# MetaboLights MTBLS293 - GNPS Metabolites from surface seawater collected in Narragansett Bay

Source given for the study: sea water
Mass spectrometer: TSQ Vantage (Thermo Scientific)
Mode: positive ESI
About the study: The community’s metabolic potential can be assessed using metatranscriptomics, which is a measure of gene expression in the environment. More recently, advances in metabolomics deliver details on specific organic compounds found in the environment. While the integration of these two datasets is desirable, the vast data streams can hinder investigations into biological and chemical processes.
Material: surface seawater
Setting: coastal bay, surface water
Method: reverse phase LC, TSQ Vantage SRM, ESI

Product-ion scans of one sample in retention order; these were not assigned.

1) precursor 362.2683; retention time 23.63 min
big peaks (>33%): 279.971 289.179 316.725 326.358 327.047 329.866 334.232 344.164 | mid-size peaks (8-33%): 155.151 157.963 196.964 223.158 234.196 262.904 278.143 299.334 303.090 331.072

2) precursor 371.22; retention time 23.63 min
big peaks (>33%): 129.065 146.983 259.046 273.134 289.117 353.180 | mid-size peaks (8-33%): 111.040 244.199 279.091 310.279 325.317 326.219 327.092 330.061 333.346 335.112 342.120 | small peaks (<8%): 313.120

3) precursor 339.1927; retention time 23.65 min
big peaks (>33%): 256.178 321.085 | mid-size peaks (8-33%): 209.248 228.196 229.260 233.097 253.091 257.288 258.219 265.126 279.089 289.068 302.764 303.341 304.038 306.235 307.074 311.117

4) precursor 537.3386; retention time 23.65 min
big peaks (>33%): 286.996 425.242 | mid-size peaks (8-33%): 213.968 243.188 260.224 271.222 339.349 355.173 377.348 426.198 465.224 478.326 491.016 492.571 495.269 519.423 | small peaks (<8%): 196.950 455.233

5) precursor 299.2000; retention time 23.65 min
big peaks (>33%): 253.174 254.185 264.206 281.127 282.160 | mid-size peaks (8-33%): 183.110 210.933 215.081 225.128 244.179 263.240 | small peaks (<8%): 171.183 174.020 185.150 222.123 226.279 229.076 257.146

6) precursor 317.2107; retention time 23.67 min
big peaks (>33%): 301.163 | mid-size peaks (8-33%): 247.060 273.149 283.169 291.180 | small peaks (<8%): 157.044 184.968 187.157 189.133 203.089 245.080 255.077 259.108 263.126 265.313 287.167 297.993

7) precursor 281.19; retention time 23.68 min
big peaks (>33%): 253.161 263.176 | mid-size peaks (8-33%): 199.091 207.069 211.213 239.140 245.274 | small peaks (<8%): 149.000 157.081 195.160 197.200 202.996 210.083 220.989 227.220 231.265 235.150 237.099

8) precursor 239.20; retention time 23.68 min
big peaks (>33%): 196.963 203.107 221.057 | mid-size peaks (8-33%): 88.016 108.988 111.065 113.017 123.089 163.074 193.055 210.977 | small peaks (<8%): 120.850 132.964 137.101 151.045 179.120 197.851 217.914

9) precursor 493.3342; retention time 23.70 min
big peaks (>33%): 381.264 | mid-size peaks (8-33%): 243.297 382.216 405.392 447.151 475.254 | small peaks (<8%): 155.039 183.167 218.120 297.128 327.365 328.814 382.757 412.366 421.377 422.285 433.174 457.657

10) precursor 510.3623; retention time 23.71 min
big peaks (>33%): 331.172 475.199 492.122 493.323 | mid-size peaks (8-33%): 264.095 276.319 334.355 353.170 361.148 365.259 370.449 423.156 446.090 451.215 478.925 492.811 494.403 501.154

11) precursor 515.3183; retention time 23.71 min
big peaks (>33%): 202.945 259.118 332.380 399.463 497.014 | mid-size peaks (8-33%): 177.008 351.162 353.370 382.313 391.064 401.242 410.079 416.976 437.360 470.248 472.916 474.901 478.959

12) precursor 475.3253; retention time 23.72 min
big peaks (>33%): 313.210 | mid-size peaks (8-33%): 457.219 475.318 | small peaks (<8%): 183.097 201.093 383.286 385.316 414.390 415.148 429.133 432.515 433.320 438.987

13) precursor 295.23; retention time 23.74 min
big peaks (>33%): 216.933 277.131 | mid-size peaks (8-33%): 213.124 217.951 | small peaks (<8%): 161.092 201.049 249.067 259.102 274.019

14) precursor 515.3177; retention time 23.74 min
big peaks (>33%): 203.126 232.901 334.715 365.121 378.329 386.345 446.364 470.347 471.459 471.992 479.945 480.679 484.240 497.863 498.520 499.308 507.153 | mid-size peaks (8-33%): 414.243

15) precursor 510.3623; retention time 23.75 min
big peaks (>33%): 374.972 409.365 421.295 430.299 471.145 493.221 493.854 | mid-size peaks (8-33%): 287.221 288.810 322.094 357.249 395.089 430.840 431.345 437.272 439.962 451.158 476.536

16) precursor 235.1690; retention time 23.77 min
big peaks (>33%): 179.071 180.022 | small peaks (<8%): 122.976 123.972

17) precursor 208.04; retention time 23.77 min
big peaks (>33%): 133.976 149.174 165.990 184.861 190.082 191.125 | mid-size peaks (8-33%): 126.162 148.078 150.192 152.155 166.959 179.952 192.235 192.879 | small peaks (<8%): 99.032 122.960 203.211

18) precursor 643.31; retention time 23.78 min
big peaks (>33%): 606.965 625.169 | mid-size peaks (8-33%): 281.246 393.008 395.077 417.245 463.209 537.242 539.317 579.646 588.005 596.216 610.247 610.907 624.314 625.698 628.253 634.400

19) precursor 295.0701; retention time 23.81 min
big peaks (>33%): 216.948 217.975 | small peaks (<8%): 138.868 218.929 277.186

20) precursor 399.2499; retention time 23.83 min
big peaks (>33%): 198.952 299.143 300.154 | mid-size peaks (8-33%): 199.994 358.965 383.090 | small peaks (<8%): 355.226 382.144

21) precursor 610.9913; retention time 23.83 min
big peaks (>33%): 318.840 | mid-size peaks (8-33%): 317.057 317.945 | small peaks (<8%): 306.061 339.312 359.726 476.930 479.118 552.288 553.306 584.407 593.882 595.306

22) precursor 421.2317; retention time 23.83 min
big peaks (>33%): 321.100 | mid-size peaks (8-33%): 146.890 322.172 | small peaks (<8%): 202.971 220.886

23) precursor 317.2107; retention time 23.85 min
big peaks (>33%): 299.070 | mid-size peaks (8-33%): 187.056 253.138 263.135 271.185 281.283 | small peaks (<8%): 173.016 183.032 185.112 199.237 203.085 204.997 207.234 215.106 217.167 228.894 257.193 261.104

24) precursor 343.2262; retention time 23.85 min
big peaks (>33%): 325.127 | mid-size peaks (8-33%): 241.280 271.128 279.334 307.358 | small peaks (<8%): 153.199 164.953 196.991 213.260 223.272 237.160 245.150 251.148 253.303 282.957 285.084 297.212 326.276

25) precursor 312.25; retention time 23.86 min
big peaks (>33%): 252.251 270.254 294.216 | mid-size peaks (8-33%): 217.090 235.162 | small peaks (<8%): 135.054 137.089 147.158 154.015 165.097 168.086 206.116 223.122 234.183 252.982 276.004 284.054 290.735

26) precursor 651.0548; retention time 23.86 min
big peaks (>33%): 356.997 358.001 359.050 | mid-size peaks (8-33%): 376.358 376.895 634.457 635.257 | small peaks (<8%): 202.178 286.008 369.099 371.136 374.839 400.285 502.350 554.076 584.201 616.755 618.069

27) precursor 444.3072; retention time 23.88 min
big peaks (>33%): 399.136 | mid-size peaks (8-33%): 267.080 425.766 426.339 427.116 | small peaks (<8%): 226.865 280.343 303.140 326.190 370.815 393.961 408.967

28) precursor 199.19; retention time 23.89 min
big peaks (>33%): 180.975 | mid-size peaks (8-33%): 68.991 80.919 83.994 92.950 96.076 96.938 98.023 109.068 129.029 153.060 158.007 164.182 171.111 178.031 | small peaks (<8%): 111.012 115.082 139.990

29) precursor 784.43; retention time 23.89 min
big peaks (>33%): 540.298 556.069 573.259 679.212 724.534 730.732 738.464 746.037 766.168 | mid-size peaks (8-33%): 324.239 566.045 668.375 | small peaks (<8%): 360.417 431.167

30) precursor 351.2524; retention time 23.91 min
big peaks (>33%): 241.160 259.136 333.219 | mid-size peaks (8-33%): 160.995 163.207 175.106 315.179 | small peaks (<8%): 119.074 120.984 130.966 133.108 147.053 159.088 171.100 173.190 217.160 231.173 277.168

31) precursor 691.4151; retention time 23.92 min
big peaks (>33%): 375.225 | mid-size peaks (8-33%): 673.340 | small peaks (<8%): 357.140 523.350 549.392 564.973 593.390 609.485 631.092 644.911 655.327

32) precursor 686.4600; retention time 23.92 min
big peaks (>33%): 421.276 456.303 545.436 556.476 604.453 645.166 649.920 667.213 668.385 668.920 | mid-size peaks (8-33%): 291.001 449.204 482.574 503.181 544.481 551.374 632.985 656.325

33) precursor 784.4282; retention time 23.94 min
big peaks (>33%): 315.181 379.434 592.191 632.409 671.629 711.316 715.239 727.589 739.677 748.806 749.940 750.567 753.346 767.173 | mid-size peaks (8-33%): 273.057 513.253 663.174 702.452

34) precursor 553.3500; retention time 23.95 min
big peaks (>33%): 371.387 493.530 509.193 517.318 535.272 | mid-size peaks (8-33%): 251.161 295.000 299.192 357.400 385.293 399.077 433.491 437.300 441.329 461.157 495.580 507.176 534.542

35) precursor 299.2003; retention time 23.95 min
big peaks (>33%): 253.133 281.139 | mid-size peaks (8-33%): 171.066 185.134 197.167 199.002 211.031 221.111 229.107 243.037 263.181 282.139 | small peaks (<8%): 133.124 172.928 183.195 195.080 212.944 237.127

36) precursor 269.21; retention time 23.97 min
big peaks (>33%): 155.016 251.061 | mid-size peaks (8-33%): 106.926 | small peaks (<8%): 223.167

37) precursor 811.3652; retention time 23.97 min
big peaks (>33%): 691.422 | mid-size peaks (8-33%): 593.455 713.288

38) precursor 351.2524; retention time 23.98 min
big peaks (>33%): 161.115 241.158 242.182 259.115 260.158 333.275 334.269 | mid-size peaks (8-33%): 147.146 162.177 175.117 176.087 231.048 232.206 | small peaks (<8%): 163.021 173.223 217.074 218.001 277.269

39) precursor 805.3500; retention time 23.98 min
big peaks (>33%): 707.289 725.396 | mid-size peaks (8-33%): 609.262 787.086 | small peaks (<8%): 264.224 455.114 702.759 744.982 758.899 773.376

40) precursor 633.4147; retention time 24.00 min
big peaks (>33%): 317.216 597.246 614.927 615.477 | mid-size peaks (8-33%): 252.843 276.249 281.269 349.333 371.360 383.210 391.287 435.532 481.084 505.271 533.069 535.397 579.381 587.580

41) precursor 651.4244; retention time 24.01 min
big peaks (>33%): 395.429 626.362 634.429 | mid-size peaks (8-33%): 253.015 264.038 274.257 277.259 317.178 318.282 331.199 388.974 479.266 500.452 536.210 587.365 588.821 605.877 616.438

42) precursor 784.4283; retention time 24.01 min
big peaks (>33%): 498.776 511.278 517.655 556.916 558.731 624.098 662.080 668.559 683.848 728.145 749.768 | mid-size peaks (8-33%): 558.199 585.363 677.045 687.778 715.458 768.540 | small peaks (<8%): 473.083

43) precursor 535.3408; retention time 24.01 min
big peaks (>33%): 517.191 526.710 | mid-size peaks (8-33%): 172.065 189.106 191.095 261.118 279.336 299.135 305.117 379.697 383.105 401.121 407.011 419.327 453.534 486.093 497.259 499.383

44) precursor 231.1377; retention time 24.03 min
big peaks (>33%): 185.014 189.045 203.043 213.082 | mid-size peaks (8-33%): 106.893 128.985 133.162 143.098 149.079 157.103 169.186 171.082 173.139 175.117 190.095 195.015 | small peaks (<8%): 162.963 214.121

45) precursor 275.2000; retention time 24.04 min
big peaks (>33%): 169.051 173.165 239.130 257.213 | mid-size peaks (8-33%): 133.099 147.126 159.069 161.112 167.987 175.121 183.092 197.188 200.958 207.052 211.022 215.059 229.108 233.043

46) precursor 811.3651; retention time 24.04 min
big peaks (>33%): 692.414 | mid-size peaks (8-33%): 594.337 714.580 | small peaks (<8%): 375.339 376.416 616.164 643.113 652.913 714.029 730.111 732.642

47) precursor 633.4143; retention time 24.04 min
big peaks (>33%): 616.342 617.104 | mid-size peaks (8-33%): 300.309 336.233 343.840 397.485 406.779 415.481 474.447 532.305 554.699 562.452 575.411 580.062 597.700 598.420 599.891 615.545

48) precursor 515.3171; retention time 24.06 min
big peaks (>33%): 353.350 455.233 456.796 461.473 497.259 506.730 | mid-size peaks (8-33%): 171.152 263.298 270.265 319.186 371.245 389.073 398.255 469.329 470.534 478.956 487.200 498.409

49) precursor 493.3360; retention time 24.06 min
big peaks (>33%): 160.980 235.169 319.389 320.352 328.259 361.108 411.429 425.219 474.827 475.330 483.825 | mid-size peaks (8-33%): 317.011 357.268 412.505 447.237 447.992 449.159 476.192

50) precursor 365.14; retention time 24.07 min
big peaks (>33%): 242.978 347.204 | mid-size peaks (8-33%): 183.133 195.167 246.969 252.199 257.995 282.239 282.774 283.933 293.183 295.260 295.969 297.326 315.209 342.238 350.227 355.243

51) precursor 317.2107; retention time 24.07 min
big peaks (>33%): 300.190 | mid-size peaks (8-33%): 185.059 216.166 241.200 254.177 264.308 275.991 282.321 285.985 290.226 | small peaks (<8%): 162.868 206.260 208.005 213.075 220.095 262.271 265.135 304.166

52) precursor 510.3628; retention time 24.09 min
big peaks (>33%): 331.123 492.196 492.953 | mid-size peaks (8-33%): 217.120 282.832 342.319 344.770 365.146 369.300 374.245 380.271 401.300 413.497 425.157 429.104 438.426 446.326 474.960

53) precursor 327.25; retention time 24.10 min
big peaks (>33%): 217.177 235.109 309.175 | mid-size peaks (8-33%): 215.061 233.054 253.079 291.132 | small peaks (<8%): 149.035 199.183 228.171 229.053 231.194 237.074 251.022 276.871 280.987 295.320 299.257

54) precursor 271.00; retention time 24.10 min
big peaks (>33%): 225.857 | mid-size peaks (8-33%): 252.083 253.214 | small peaks (<8%): 107.101 123.086 147.148 156.100 172.918 225.072 227.181 250.172

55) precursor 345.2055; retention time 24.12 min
big peaks (>33%): 295.161 313.142 327.136 | mid-size peaks (8-33%): 257.128 264.311 273.133 277.150 289.192 299.080 309.286 326.259 345.204 | small peaks (<8%): 185.191 210.922 223.013 251.104 253.012 272.327

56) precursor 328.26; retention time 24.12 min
big peaks (>33%): 218.266 236.244 310.144 | mid-size peaks (8-33%): 238.300 254.116 | small peaks (<8%): 94.995 120.944 123.068 161.128 215.157 217.043 233.004 237.258 282.341 283.263 286.247 296.277 300.101

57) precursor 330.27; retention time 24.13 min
big peaks (>33%): 116.949 118.064 | mid-size peaks (8-33%): 230.172 284.121 312.228 | small peaks (<8%): 178.806 202.230 219.221 256.148 270.047 274.312 286.215 288.948 293.906 302.307 307.092 313.181 315.062

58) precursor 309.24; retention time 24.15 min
big peaks (>33%): 217.153 235.181 291.137 | mid-size peaks (8-33%): 93.013 95.025 108.848 119.092 121.135 122.916 133.062 135.055 137.053 147.080 151.066 161.121 175.173 189.024 | small peaks (<8%): 149.013

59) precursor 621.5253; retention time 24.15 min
big peaks (>33%): 260.192 302.860 308.930 369.241 375.156 407.368 414.283 455.770 519.512 523.408 550.772 560.303 573.446 576.266 585.104 592.080 603.146 604.381

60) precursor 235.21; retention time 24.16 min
big peaks (>33%): 179.028 217.207 | mid-size peaks (8-33%): 120.909 135.077 175.137 189.193 | small peaks (<8%): 80.922 95.043 108.921 119.097 123.095 133.102 147.107 151.012 193.110 193.928 207.134 214.264
